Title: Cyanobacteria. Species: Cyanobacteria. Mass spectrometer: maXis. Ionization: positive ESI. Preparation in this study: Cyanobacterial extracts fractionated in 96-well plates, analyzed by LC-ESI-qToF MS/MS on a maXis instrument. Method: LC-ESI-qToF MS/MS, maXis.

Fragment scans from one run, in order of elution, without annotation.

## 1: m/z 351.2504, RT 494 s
109.102(38)
125.132(35)
133.099(34)
151.105(35)
158.950(44)
160.127(34)
170.991(42)
177.164(34)
179.874(45)
207.169(41)
209.114(46)
224.087(33)
226.058(45)
235.146(34)
255.123(38)
274.775(35)
278.828(33)
279.194(999)
280.195(177)
280.979(46)
281.223(38)
291.845(44)
319.302(57)
319.754(46)
331.299(33)
337.307(34)
349.182(33)
349.216(40)

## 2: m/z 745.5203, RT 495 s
161.136(72)
173.127(66)
191.148(83)
219.172(66)
313.271(78)
315.134(100)
337.168(83)
347.230(74)
374.247(69)
379.277(81)
382.205(92)
412.256(69)
433.216(72)
477.377(75)
484.702(71)
491.259(91)
503.406(74)
541.393(122)
541.935(68)
553.365(68)
565.416(75)
583.447(92)
627.479(143)
628.480(103)
633.439(68)
677.034(80)
709.377(163)
745.518(999)

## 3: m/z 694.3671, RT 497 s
130.076(40)
173.040(43)
207.188(41)
213.118(38)
257.208(57)
275.101(48)
299.218(39)
301.180(38)
335.268(39)
345.182(44)
381.193(52)
432.883(42)
443.224(82)
480.249(109)
482.215(202)
483.213(70)
577.292(70)
595.297(225)
608.178(46)
612.441(43)
620.321(47)
641.967(44)
648.351(57)
663.768(40)
692.380(101)
692.523(52)
692.606(38)
694.367(999)

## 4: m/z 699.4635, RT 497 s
116.024(51)
119.091(44)
129.050(37)
158.964(36)
163.117(34)
187.985(33)
215.083(39)
226.951(37)
243.081(65)
257.244(37)
259.191(48)
302.213(33)
307.237(34)
313.268(80)
340.160(34)
398.221(34)
443.230(253)
444.220(76)
480.238(34)
483.218(45)
497.310(128)
498.317(145)
507.401(34)
591.812(38)
596.311(34)
695.375(90)
697.398(118)
699.464(999)

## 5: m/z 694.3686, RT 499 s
220.119(59)
260.190(39)
288.917(56)
313.273(73)
331.857(42)
333.178(54)
345.174(41)
383.299(42)
443.228(174)
480.253(55)
482.216(283)
483.220(62)
484.244(44)
485.241(42)
497.308(174)
515.429(63)
528.426(41)
536.302(45)
577.291(77)
595.306(110)
596.368(52)
620.166(69)
648.319(51)
657.130(41)
675.217(41)
691.444(52)
692.391(49)
694.368(999)

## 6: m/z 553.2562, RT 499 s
136.077(107)
145.060(107)
180.075(103)
220.089(85)
223.132(87)
235.135(83)
269.090(79)
284.027(123)
304.175(89)
305.284(91)
306.164(87)
313.271(91)
333.174(81)
358.212(107)
363.327(113)
418.910(87)
422.247(89)
483.043(83)
485.367(101)
493.156(95)
493.404(93)
504.116(99)
516.331(79)
523.834(99)
533.466(81)
538.004(91)
551.457(103)
553.252(999)

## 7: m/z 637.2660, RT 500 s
285.247(19)
362.928(19)
433.247(20)
461.240(19)
477.226(49)
478.241(28)
479.227(20)
479.370(39)
491.209(155)
492.209(77)
493.262(18)
501.234(23)
502.229(20)
519.242(48)
521.236(29)
522.230(23)
524.237(24)
536.242(127)
537.250(78)
563.238(39)
564.226(25)
565.261(21)
593.279(24)
633.436(30)
633.470(26)
635.361(23)
635.498(19)
637.268(999)

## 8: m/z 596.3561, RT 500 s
104.002(61)
148.072(119)
169.107(62)
179.107(56)
179.195(67)
181.118(54)
195.067(76)
211.109(56)
238.762(59)
253.115(59)
258.063(59)
269.130(58)
288.114(66)
290.083(59)
315.205(61)
395.352(54)
413.373(56)
418.198(73)
427.266(62)
439.368(56)
454.257(82)
455.269(111)
460.270(66)
511.117(54)
511.778(67)
540.163(56)
592.283(56)
596.357(999)

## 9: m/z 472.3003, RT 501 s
159.139(46)
161.090(47)
173.130(45)
179.059(45)
189.035(68)
205.094(57)
220.929(44)
235.082(58)
241.120(50)
243.040(47)
299.683(46)
309.284(53)
311.281(45)
331.039(48)
342.739(54)
345.301(52)
358.220(57)
376.321(54)
376.692(56)
387.139(45)
415.711(47)
417.140(58)
428.192(51)
430.188(50)
449.695(57)
469.791(53)
470.346(48)
472.300(999)

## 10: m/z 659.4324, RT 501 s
97.067(95)
109.103(140)
129.093(98)
147.085(120)
208.164(115)
215.177(98)
224.070(115)
260.142(104)
268.073(100)
285.249(118)
292.257(98)
304.228(98)
318.155(107)
448.198(98)
499.347(115)
501.237(107)
537.216(98)
541.218(135)
628.880(149)
631.858(102)
638.454(102)
640.492(131)
645.398(122)
651.408(113)
653.864(98)
657.458(133)
657.518(100)
659.438(999)

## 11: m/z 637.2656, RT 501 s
107.086(146)
181.088(94)
257.139(97)
279.094(97)
285.241(176)
347.074(97)
413.217(152)
433.247(92)
472.303(95)
477.228(154)
478.221(147)
479.366(159)
480.387(127)
491.207(599)
492.214(132)
493.204(119)
502.225(104)
503.191(124)
520.236(95)
522.218(99)
536.239(445)
537.235(310)
538.264(166)
563.228(151)
564.223(95)
623.424(208)
634.418(159)
637.264(999)

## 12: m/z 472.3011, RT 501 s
123.112(45)
142.079(51)
173.153(43)
201.134(60)
228.070(50)
237.113(44)
293.199(50)
307.199(51)
310.276(49)
340.098(51)
381.197(51)
387.660(50)
405.290(58)
413.437(45)
418.197(54)
419.203(47)
422.212(68)
423.247(51)
429.329(44)
443.461(53)
446.262(49)
468.392(45)
469.791(52)
469.826(58)
470.289(60)
470.350(61)
470.725(45)
472.301(999)

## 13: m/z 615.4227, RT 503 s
143.087(38)
159.000(39)
167.102(36)
178.035(44)
186.140(42)
201.168(51)
206.067(34)
233.148(38)
239.115(34)
251.124(34)
253.137(37)
263.127(54)
296.097(38)
359.890(34)
384.207(41)
398.229(43)
404.301(36)
460.838(38)
480.274(39)
506.803(74)
510.302(34)
522.808(106)
523.300(36)
537.317(37)
549.453(35)
598.265(38)
612.411(63)
615.420(999)

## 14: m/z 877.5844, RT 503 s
115.077(29)
185.136(29)
283.148(29)
287.168(40)
310.287(29)
330.072(29)
332.329(40)
337.238(31)
343.181(31)
367.239(31)
469.168(33)
488.100(33)
497.313(29)
511.247(29)
553.250(35)
575.281(28)
628.601(28)
682.456(29)
724.354(33)
745.330(33)
751.434(29)
786.389(29)
863.449(29)
874.504(50)
874.644(37)
875.478(44)
875.586(35)
877.584(999)

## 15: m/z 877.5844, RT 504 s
109.103(33)
169.167(32)
193.198(34)
214.136(30)
252.900(32)
256.186(35)
313.269(66)
314.283(59)
317.173(33)
369.153(30)
480.375(36)
497.307(31)
499.280(30)
543.296(70)
558.269(29)
575.285(44)
582.885(34)
591.296(32)
620.745(36)
667.431(32)
679.393(34)
712.453(39)
722.395(32)
841.992(34)
873.656(35)
874.562(39)
875.558(42)
877.583(999)

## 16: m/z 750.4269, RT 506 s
111.115(39)
135.120(49)
151.063(50)
232.025(42)
257.123(52)
277.030(38)
313.310(39)
315.116(42)
441.225(53)
480.240(51)
538.274(142)
539.287(79)
582.198(40)
651.358(62)
652.364(47)
706.399(49)
706.436(54)
709.378(164)
710.385(67)
711.382(113)
712.383(50)
719.445(39)
735.474(52)
747.431(49)
748.398(42)
748.522(48)
748.627(41)
750.428(999)

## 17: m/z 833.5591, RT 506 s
105.069(30)
171.121(35)
183.116(29)
206.170(34)
226.952(34)
281.096(45)
313.277(45)
323.184(33)
335.260(29)
339.284(29)
374.197(31)
378.858(32)
382.143(30)
420.358(32)
462.155(30)
471.335(35)
485.277(31)
497.326(76)
552.299(29)
575.312(31)
585.473(30)
661.858(34)
765.516(32)
767.941(31)
829.504(67)
830.506(55)
831.522(143)
833.557(999)

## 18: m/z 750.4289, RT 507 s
257.225(32)
285.237(46)
363.160(37)
432.233(61)
433.314(49)
445.538(31)
480.246(61)
511.692(29)
538.272(209)
539.282(116)
540.287(42)
553.290(35)
590.753(30)
592.816(30)
633.334(51)
634.363(35)
651.364(46)
652.368(73)
667.403(46)
678.410(36)
709.378(106)
710.384(96)
711.380(54)
712.385(33)
729.290(42)
747.422(41)
748.440(35)
750.428(999)

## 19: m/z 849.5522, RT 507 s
97.106(67)
148.115(51)
161.133(49)
181.134(68)
187.149(49)
188.966(63)
220.949(52)
259.077(62)
293.012(53)
313.176(49)
369.139(52)
398.742(56)
420.366(58)
510.284(53)
531.354(50)
533.213(83)
534.208(89)
563.766(52)
576.851(58)
744.276(50)
779.502(157)
780.482(119)
781.519(64)
801.469(55)
807.989(55)
845.515(71)
847.516(85)
849.549(999)

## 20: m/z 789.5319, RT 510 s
167.828(17)
177.138(18)
313.273(28)
347.160(16)
381.190(17)
425.285(17)
448.438(18)
469.276(21)
472.355(22)
481.335(18)
491.276(16)
507.267(26)
535.257(17)
606.428(19)
611.481(25)
629.476(23)
630.476(27)
663.169(36)
664.158(20)
710.372(22)
712.931(17)
779.481(17)
785.489(19)
785.574(19)
786.502(41)
787.472(47)
787.504(19)
789.535(999)

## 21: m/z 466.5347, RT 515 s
185.928(109)
203.180(102)
211.100(120)
242.280(173)
271.004(104)
296.206(109)
299.673(106)
343.185(97)
344.676(97)
346.348(197)
363.278(122)
364.345(95)
370.195(129)
372.209(109)
398.190(157)
409.223(109)
411.751(151)
417.262(100)
420.766(131)
423.763(117)
432.384(155)
439.747(97)
446.745(106)
450.395(160)
451.402(153)
455.257(100)
464.168(95)
466.533(999)

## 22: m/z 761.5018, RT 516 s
97.021(18)
109.064(15)
144.086(17)
158.058(16)
185.154(16)
186.158(16)
189.161(28)
194.134(15)
197.129(22)
245.086(16)
267.158(22)
276.162(16)
307.225(17)
346.241(16)
408.293(22)
419.220(17)
440.240(18)
500.341(18)
562.472(18)
577.448(17)
579.405(16)
581.502(16)
603.375(19)
603.435(18)
757.552(17)
758.576(21)
759.585(16)
761.500(999)

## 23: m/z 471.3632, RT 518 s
135.116(55)
208.138(48)
213.197(62)
217.164(65)
227.023(72)
239.229(51)
257.089(70)
285.179(67)
288.255(55)
291.145(51)
293.715(52)
317.233(51)
327.074(58)
346.340(55)
347.344(59)
370.307(79)
373.197(55)
377.164(58)
382.139(67)
389.669(72)
412.220(58)
447.145(54)
453.828(61)
454.269(65)
468.264(69)
468.393(55)
469.255(55)
471.367(999)

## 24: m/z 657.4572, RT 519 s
122.099(49)
134.102(42)
157.101(48)
165.135(45)
172.149(41)
197.035(42)
227.221(46)
244.165(50)
273.191(42)
293.197(46)
295.118(44)
301.208(63)
302.219(62)
313.270(48)
340.295(46)
350.178(48)
387.328(52)
481.389(48)
488.325(42)
491.373(42)
539.427(235)
539.494(47)
611.958(44)
615.426(46)
640.437(42)
641.455(42)
655.468(72)
657.455(999)

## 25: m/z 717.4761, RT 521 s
151.112(14)
185.148(18)
202.041(14)
278.263(14)
279.190(14)
301.207(23)
360.264(15)
378.239(14)
380.293(26)
387.135(15)
463.246(19)
466.362(20)
469.281(34)
541.380(16)
559.345(21)
582.645(16)
585.396(17)
634.158(28)
635.364(16)
653.421(14)
670.355(15)
706.943(14)
713.531(29)
714.423(17)
714.544(15)
715.376(15)
715.455(17)
717.474(999)

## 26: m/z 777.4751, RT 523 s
185.048(127)
285.245(154)
291.206(101)
313.273(133)
331.158(114)
335.221(253)
421.289(119)
453.209(105)
469.277(636)
470.276(171)
539.340(103)
549.274(145)
550.267(114)
551.277(180)
552.275(124)
553.291(114)
563.757(122)
601.454(127)
603.103(117)
604.105(126)
651.369(119)
664.173(127)
681.428(119)
773.492(124)
774.456(152)
775.470(211)
775.521(114)
777.473(999)

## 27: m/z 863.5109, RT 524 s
213.170(71)
315.104(91)
317.088(90)
367.135(154)
369.150(108)
373.111(117)
374.112(71)
401.141(104)
429.172(96)
453.171(80)
475.324(71)
497.311(115)
498.316(103)
539.215(85)
541.297(94)
558.227(88)
569.320(89)
625.359(336)
626.359(202)
665.383(294)
666.395(74)
706.417(102)
719.422(99)
817.472(147)
844.587(72)
860.676(75)
861.501(118)
863.507(999)

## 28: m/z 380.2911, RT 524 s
105.075(150)
107.047(145)
159.117(128)
184.066(125)
219.219(136)
223.088(139)
241.185(125)
247.206(145)
267.147(148)
273.263(150)
281.253(148)
295.197(270)
296.192(133)
301.210(284)
313.203(372)
314.208(358)
315.703(162)
322.855(125)
323.238(122)
323.284(128)
331.218(426)
334.306(122)
342.242(167)
361.367(145)
366.342(128)
378.227(184)
378.331(142)
380.288(999)

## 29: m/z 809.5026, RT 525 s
130.174(80)
155.095(75)
161.060(132)
173.158(87)
181.089(71)
239.238(80)
272.076(78)
277.178(94)
313.200(99)
375.206(75)
393.225(68)
413.259(81)
441.365(74)
503.308(77)
517.010(78)
553.260(113)
564.343(71)
626.493(77)
653.381(113)
680.898(80)
779.465(71)
781.563(78)
805.504(173)
806.454(94)
806.512(356)
807.458(131)
807.496(118)
809.501(999)

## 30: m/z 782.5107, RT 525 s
155.112(127)
159.013(113)
171.142(129)
177.088(115)
211.209(166)
231.065(113)
285.242(258)
301.213(158)
309.221(113)
313.173(131)
335.226(251)
398.901(113)
419.371(120)
469.275(404)
470.279(679)
472.278(127)
493.270(146)
495.294(124)
589.442(166)
608.489(129)
649.368(118)
681.404(140)
685.346(120)
778.483(978)
779.488(999)
779.980(211)
780.488(408)
782.511(990)
